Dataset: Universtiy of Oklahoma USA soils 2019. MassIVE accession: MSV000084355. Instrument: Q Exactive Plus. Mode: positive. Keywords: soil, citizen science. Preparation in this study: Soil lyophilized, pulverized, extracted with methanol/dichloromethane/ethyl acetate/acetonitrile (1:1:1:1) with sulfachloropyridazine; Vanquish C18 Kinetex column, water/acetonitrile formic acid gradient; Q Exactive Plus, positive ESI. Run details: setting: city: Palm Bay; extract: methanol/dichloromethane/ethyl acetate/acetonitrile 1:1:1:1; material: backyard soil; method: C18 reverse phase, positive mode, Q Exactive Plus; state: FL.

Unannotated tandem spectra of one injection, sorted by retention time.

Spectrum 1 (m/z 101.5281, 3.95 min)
Peak m/z: 56.9655 70.0131 79.0183 88.0235
I: 10000 1779 5303 1637

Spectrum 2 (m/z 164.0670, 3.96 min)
Peak m/z: 56.9655 81.9455 82.0143 100.0246 116.9661 117.9659 118.0349 118.0654 123.0402 140.0295 140.9825 141.0247 141.0504
I: 264 225 1592 10000 276 240 2462 351 1581 372 1013 3789 329

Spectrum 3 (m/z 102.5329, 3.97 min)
Peak m/z: 56.9655 70.0132 79.0183 88.0235
I: 10000 840 3918 1698

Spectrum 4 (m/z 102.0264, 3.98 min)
Peak m/z: 56.9655 70.0131 79.0184 88.0235
I: 10000 1489 5752 2515

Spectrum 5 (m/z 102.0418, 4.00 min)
Peak m/z: 56.9655 70.0131 79.0184 88.0235
I: 10000 1646 4749 2278

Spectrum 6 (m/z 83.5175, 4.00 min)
Peak m/z: 55.0550 56.0502 63.9669
I: 1504 10000 1493

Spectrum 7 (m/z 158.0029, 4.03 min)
Peak m/z: 56.9655 71.0420 78.9975 97.0079 106.9921 112.0760 120.0235 125.0025 130.0078 148.0184
I: 474 247 2458 6274 5728 267 634 10000 836 980

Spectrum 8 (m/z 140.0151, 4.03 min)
Peak m/z: 56.9655 57.9356 74.0969 80.9456 114.0889 116.9652 116.9724
I: 3585 251 10000 296 920 1106 815

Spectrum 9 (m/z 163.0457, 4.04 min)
Peak m/z: 69.8891 80.9455 84.9602 98.9558 105.0339 116.9662 122.0192 138.0342 139.9821 140.0297 163.0458
I: 510 1531 562 537 397 2273 727 723 4290 10000 4482

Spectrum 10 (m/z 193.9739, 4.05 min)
Peak m/z: 58.0658 107.0494 135.0440 138.0551 176.0703
I: 2278 1872 10000 209 212

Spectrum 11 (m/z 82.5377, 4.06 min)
Peak m/z: 55.0550 56.9655 71.0295
I: 9478 10000 2927

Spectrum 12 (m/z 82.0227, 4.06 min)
Peak m/z: 56.9655 79.0184
I: 10000 674
